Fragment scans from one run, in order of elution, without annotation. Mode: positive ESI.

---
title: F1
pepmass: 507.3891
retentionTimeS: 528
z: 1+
Mz: [132.176,376.443,395.412,396.059,407.378,408.424,420.465,431.482,444.467,447.378,449.443,462.426,463.305,475.547,489.499,490.391]
relInt: [31,6,100,9,4,10,3,4,4,10,10,12,3,6,23,4]

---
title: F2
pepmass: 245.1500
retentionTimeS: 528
Mz: [95.086,107.049,123.081,135.080,147.080,149.060,159.081,161.060,161.096,173.096,175.076,175.112,187.112,189.091,189.128,199.112,201.127,203.107,203.143,217.122,217.159,227.143,245.153]
relInt: [4,2,3,8,2,14,2,2,4,4,5,4,13,10,2,3,4,4,5,6,5,5,100]

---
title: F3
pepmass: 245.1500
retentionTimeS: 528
Mz: [95.119,123.139,149.109,151.144,161.150,162.077,163.206,175.192,185.211,187.195,187.909,189.217,199.232,213.226,217.272,227.251,228.154]
relInt: [6,18,26,7,9,5,4,26,8,70,9,100,13,10,57,93,17]

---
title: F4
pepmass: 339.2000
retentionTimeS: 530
Mz: [105.088,149.106,203.230,209.256,217.206,239.295,267.336,271.307,283.247,294.369,297.368,304.353,307.381,311.309,322.356,323.293]
relInt: [5,5,9,3,12,4,6,4,14,7,3,5,11,11,100,6]

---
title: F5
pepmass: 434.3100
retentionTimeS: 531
Mz: [123.117,206.931,221.223,221.234,224.776,232.199,376.259,379.200,406.161,423.839,434.312]
relInt: [5,4,3,3,4,4,33,4,9,5,100]

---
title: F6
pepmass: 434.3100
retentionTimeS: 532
Mz: [314.888,332.331,334.832,375.766,376.430,384.909,389.388,402.242,406.311,416.417]
relInt: [4,4,100,5,31,15,4,4,10,22]

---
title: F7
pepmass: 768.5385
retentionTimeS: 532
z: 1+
Mz: [238.920,247.952,309.123,323.259,381.864,383.348,391.181,393.457,450.547,457.809,535.667,537.466,539.606,555.723,581.707,594.278,597.609,620.584,624.545,631.059,648.538,664.005,666.369,683.499,687.457,689.620,705.642,708.676,709.828,710.594,724.724,732.801,733.657,736.572,750.829,751.726]
relInt: [22,20,33,27,30,20,24,55,39,19,19,19,21,19,30,24,23,21,25,34,24,30,24,52,31,20,38,68,31,39,21,30,50,68,100,74]

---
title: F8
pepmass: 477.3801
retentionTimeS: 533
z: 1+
Mz: [209.155,298.235,309.296,364.320,365.411,375.350,376.402,377.370,378.401,390.346,401.418,403.314,413.380,414.359,417.392,419.313,431.308,432.400,445.338,458.528,459.462,460.396]
relInt: [79,3,4,14,4,3,100,68,21,17,3,5,3,5,5,13,6,13,6,11,26,11]

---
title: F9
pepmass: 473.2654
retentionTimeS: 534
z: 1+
Mz: [221.208,239.234,253.217,265.251,266.231,323.354,341.383,353.393,355.431,357.367,370.314,371.322,372.281,374.341,385.377,386.419,397.407,399.280,400.385,409.435,410.364,412.385,413.386,414.476,415.362,417.280,426.470,427.350,428.337,437.467,438.486,440.388,441.416,454.371,455.377,456.334]
relInt: [8,6,14,12,7,6,8,8,7,13,16,12,8,100,7,6,8,11,6,15,16,12,24,10,17,16,25,13,15,8,9,8,30,31,98,26]

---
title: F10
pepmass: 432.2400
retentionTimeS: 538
Mz: [216.269,217.222,218.242,237.187,251.257,255.272,265.302,267.229,268.078,281.195,309.387,319.240,321.330,329.384,330.321,332.388,348.422,355.358,369.341,370.258,371.361,374.353,376.456,386.723,387.412,388.397,390.446,400.420,414.406,415.382]
relInt: [7,9,6,4,6,4,3,77,6,3,3,7,3,3,3,3,3,3,33,3,5,19,6,13,100,5,3,6,59,48]

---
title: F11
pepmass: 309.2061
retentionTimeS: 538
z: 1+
Mz: [97.122,109.151,119.074,135.164,137.181,139.064,151.190,173.120,177.220,179.118,183.235,196.135,207.189,208.112,219.215,221.273,223.283,225.192,237.266,239.285,253.268,277.274,292.192]
relInt: [9,15,34,9,16,17,16,31,8,14,9,25,100,16,10,9,8,13,73,12,73,53,42]

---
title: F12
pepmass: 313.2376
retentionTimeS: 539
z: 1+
Mz: [99.107,137.046,149.122,151.135,155.201,169.089,171.176,183.230,191.140,193.207,207.221,225.269,253.184,257.067,267.303,281.237,283.310,294.278,295.365]
relInt: [24,4,5,8,7,4,16,4,17,5,14,38,12,7,34,6,23,4,100]

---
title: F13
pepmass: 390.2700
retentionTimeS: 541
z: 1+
Mz: [278.306,288.310,292.271,302.356,306.286,307.267,308.335,309.327,320.385,327.355,330.379,331.395,332.411,345.362,348.353,353.308,354.386,355.401,358.377,360.435,361.355,362.384,371.445,372.390,373.417]
relInt: [5,7,4,4,66,29,16,4,4,15,5,4,5,21,8,3,3,5,6,8,3,5,18,100,19]

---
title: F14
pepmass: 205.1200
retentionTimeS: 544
Mz: [95.128,105.005,121.135,133.096,149.137,149.995,164.053,175.225,177.169,188.174,195.806]
relInt: [7,3,30,3,100,9,7,6,52,28,5]

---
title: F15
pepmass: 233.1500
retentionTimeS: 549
Mz: [113.082,121.130,135.078,137.140,147.146,149.124,161.169,163.151,173.139,175.211,176.213,177.230,187.176,189.224,191.186,191.821,205.233,215.218]
relInt: [4,4,71,5,4,46,15,7,7,15,6,25,10,9,29,4,27,100]

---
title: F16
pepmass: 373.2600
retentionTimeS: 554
Mz: [140.154,251.254,255.172,271.224,289.295,293.320,299.135,309.303,313.348,315.287,317.222,318.182,327.362,328.360,331.399,337.243,341.214,355.323,356.332,358.323,359.311]
relInt: [4,4,6,6,6,3,7,3,10,6,36,3,6,10,4,6,6,100,73,4,21]

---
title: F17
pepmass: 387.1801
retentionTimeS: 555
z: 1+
Mz: [97.057,105.086,119.067,127.053,137.083,145.060,203.237,233.179,255.251,256.198,257.114,263.157,265.170,269.073,281.213,285.293,313.263,314.355,323.367,324.319,327.321,329.261,331.303,341.333,342.297,343.342,351.368,352.304,355.262,368.354,369.337,370.407]
relInt: [6,100,7,19,4,5,4,6,12,8,5,24,14,3,50,4,9,6,11,23,10,5,27,16,19,4,6,4,11,6,53,6]

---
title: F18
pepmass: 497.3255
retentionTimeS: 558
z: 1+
Mz: [116.146,309.387,338.901,365.409,396.353,397.462,408.486,410.390,411.136,413.353,421.418,423.413,433.446,434.457,436.438,438.502,439.507,440.501,451.507,453.530,461.527,464.798,465.472,467.500,478.546,479.577,480.471]
relInt: [4,4,3,5,4,3,5,100,6,3,4,5,3,7,3,4,21,5,9,3,6,6,13,5,18,57,14]

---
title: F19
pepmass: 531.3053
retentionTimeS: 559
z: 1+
Mz: [156.074,225.243,283.243,299.158,321.328,339.296,341.367,374.383,375.428,376.334,377.315,387.300,390.402,399.476,411.354,413.372,415.428,419.383,430.383,450.445,453.182,457.439,468.462,470.376,471.351,472.412,473.408,474.425,485.388,486.479,496.497,499.427,512.713,513.482,514.379,522.571]
relInt: [37,8,12,8,8,10,11,10,18,74,12,39,56,12,17,9,15,13,11,8,8,10,16,12,49,13,39,11,11,28,13,35,27,100,29,8]

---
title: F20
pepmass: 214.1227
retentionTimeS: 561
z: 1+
Mz: [70.964,81.079,137.066,138.143,144.157,151.112,153.170,154.116,155.186,158.036,169.212,173.152,178.140,182.176,195.199,196.247,197.192,199.217]
relInt: [4,3,7,51,6,6,67,59,18,39,13,7,7,5,10,100,16,4]

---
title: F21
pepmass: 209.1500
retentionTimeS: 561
Mz: [103.054,105.034,109.102,121.101,123.117,131.049,135.081,135.117,149.060,152.107,153.091,163.148,167.107,181.101,191.086,191.143,209.154]
relInt: [4,7,1,1,1,40,19,2,1,2,5,2,3,3,6,2,100]

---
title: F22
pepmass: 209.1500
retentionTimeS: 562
Mz: [109.146,125.073,135.122,149.164,153.147,165.217,167.149,181.235,191.195,192.079]
relInt: [6,4,22,17,45,13,18,9,100,9]

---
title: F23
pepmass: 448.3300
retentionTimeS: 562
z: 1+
Mz: [259.013,335.044,336.047,390.275,391.107,392.110]
relInt: [4,4,6,5,21,100]

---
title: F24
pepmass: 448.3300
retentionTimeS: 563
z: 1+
Mz: [367.351,375.445,385.314,388.449,390.411,391.241,392.213,393.029,402.459,403.437,416.268,430.406,431.479,432.297]
relInt: [3,6,9,4,18,28,100,3,3,12,6,31,8,4]

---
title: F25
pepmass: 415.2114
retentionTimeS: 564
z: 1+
Mz: [91.099,119.116,127.076,133.061,247.162,277.159,279.200,295.182,397.379]
relInt: [3,100,5,5,4,5,6,24,7]

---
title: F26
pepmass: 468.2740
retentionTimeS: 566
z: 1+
Mz: [123.056,156.152,226.208,280.329,293.351,295.332,335.396,355.385,367.415,377.371,393.464,395.386,396.389,407.455,408.441,409.467,410.426,411.404,412.280,421.498,422.502,423.449,432.488,433.484,435.439,449.502,450.481,451.459,459.892]
relInt: [6,8,6,5,6,8,8,5,5,6,9,20,8,13,24,19,57,14,8,14,19,50,6,11,7,47,100,50,7]

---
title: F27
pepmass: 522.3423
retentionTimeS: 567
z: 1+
Mz: [123.122,209.164,210.116,221.063,309.344,386.381,391.338,392.385,403.387,408.486,409.661,410.406,420.028,434.507,435.496,446.506,459.486,462.501,463.361,464.436,476.528,477.449,478.353,486.392,487.389,490.476,504.493,505.376,514.389]
relInt: [4,52,4,4,6,3,6,5,4,3,8,11,6,6,11,8,5,7,5,15,6,100,5,6,5,9,54,25,4]

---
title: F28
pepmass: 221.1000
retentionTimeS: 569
Mz: [133.145,151.196,161.197,175.119,179.225,203.232,203.899]
relInt: [8,4,10,11,17,100,11]

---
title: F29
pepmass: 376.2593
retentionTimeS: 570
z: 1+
Mz: [99.031,279.346,293.288,294.064,302.347,306.349,313.292,331.381,332.337,344.240,358.385,359.434]
relInt: [4,4,69,5,30,4,9,4,3,3,100,25]

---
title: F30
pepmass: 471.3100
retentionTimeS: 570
Mz: [302.266,331.286,371.326,415.295,424.421,426.340,453.385]
relInt: [7,16,100,6,15,4,5]

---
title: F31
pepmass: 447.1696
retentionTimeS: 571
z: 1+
Mz: [259.013,335.044,391.107,447.170]
relInt: [5,11,100,20]

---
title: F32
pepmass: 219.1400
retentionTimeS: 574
Mz: [83.090,97.128,119.080,135.135,145.126,149.190,159.088,161.148,162.187,163.162,175.181,177.179,178.073,189.168,191.207,201.207,202.060]
relInt: [5,4,4,17,6,38,16,21,3,24,10,25,5,3,18,100,7]

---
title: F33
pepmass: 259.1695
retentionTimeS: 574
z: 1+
Mz: [95.086,105.034,107.049,109.101,135.080,137.096,147.081,149.060,149.096,161.096,173.096,175.076,175.112,185.096,187.112,188.120,189.091,189.127,199.111,201.128,201.163,203.107,203.143,213.127,215.143,217.122,217.159,231.138,231.174,241.122,241.159,241.195,259.166]
relInt: [4,7,1,3,6,3,1,16,2,3,2,3,3,2,3,1,5,6,1,9,1,14,3,3,5,6,7,3,3,2,7,1,100]

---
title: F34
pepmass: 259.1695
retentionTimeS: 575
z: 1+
Mz: [95.052,123.163,137.171,165.106,171.223,185.136,189.147,199.143,200.056,203.254,204.094,215.262,216.102,217.234,217.852,222.899,242.254,250.978]
relInt: [6,5,74,14,5,22,43,20,8,92,6,51,8,100,14,7,17,8]

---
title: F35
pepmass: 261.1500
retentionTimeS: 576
Mz: [115.128,139.067,149.167,175.181,177.217,189.209,191.184,201.158,203.238,204.239,205.230,215.252,217.235,219.216,233.269,243.246,243.938]
relInt: [3,22,11,4,3,4,4,8,13,3,10,23,9,7,16,100,9]

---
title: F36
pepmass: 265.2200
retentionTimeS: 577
Mz: [105.113,109.137,111.045,119.074,123.123,127.144,133.134,135.158,137.114,143.135,147.103,149.122,160.975,163.183,167.138,173.122,177.205,179.204,181.200,187.185,189.208,191.188,195.202,205.217,207.261,209.209,218.237,219.236,221.251,223.246,233.232,247.313]
relInt: [3,8,4,7,15,14,3,3,7,4,15,16,5,6,5,4,5,6,8,5,14,6,9,9,14,9,5,16,4,10,5,100]

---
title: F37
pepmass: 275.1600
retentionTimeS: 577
Mz: [107.086,109.065,109.101,111.044,111.080,125.096,135.080,149.060,149.096,151.075,153.091,163.112,173.096,175.111,187.111,191.107,201.127,205.085,213.127,215.143,217.122,219.101,229.159,233.117,233.154,239.143,247.169,257.116,257.153,257.190,275.157]
relInt: [9,3,4,8,4,31,13,50,4,4,100,5,3,4,4,4,4,4,6,12,6,19,16,4,9,5,4,4,30,6,93]

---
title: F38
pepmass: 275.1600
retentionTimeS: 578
Mz: [125.114,135.127,149.155,153.102,153.803,203.255,215.205,217.261,219.268,229.284,239.304,247.297,257.325]
relInt: [5,3,14,100,12,3,9,5,15,10,4,11,60]

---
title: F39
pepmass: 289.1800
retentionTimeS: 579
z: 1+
Mz: [149.171,165.177,167.189,187.224,189.142,191.189,215.267,217.242,219.265,229.291,233.270,247.296,253.320,270.309,271.331]
relInt: [14,3,9,4,5,3,6,3,4,13,8,7,5,9,100]

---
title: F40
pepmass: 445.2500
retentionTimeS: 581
Mz: [105.033,106.949,140.143,149.058,151.979,190.011,222.897,284.783,343.178,359.029,389.143,445.256]
relInt: [45,37,43,41,32,30,36,28,37,50,33,100]

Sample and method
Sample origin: Homo sapiens
Acquired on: LTQ Orbitrap Velos
Study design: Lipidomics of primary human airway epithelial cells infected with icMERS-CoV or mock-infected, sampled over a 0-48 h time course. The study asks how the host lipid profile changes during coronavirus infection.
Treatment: mock infection
Time: 48 h
Material: primary human airway epithelial cells
Method: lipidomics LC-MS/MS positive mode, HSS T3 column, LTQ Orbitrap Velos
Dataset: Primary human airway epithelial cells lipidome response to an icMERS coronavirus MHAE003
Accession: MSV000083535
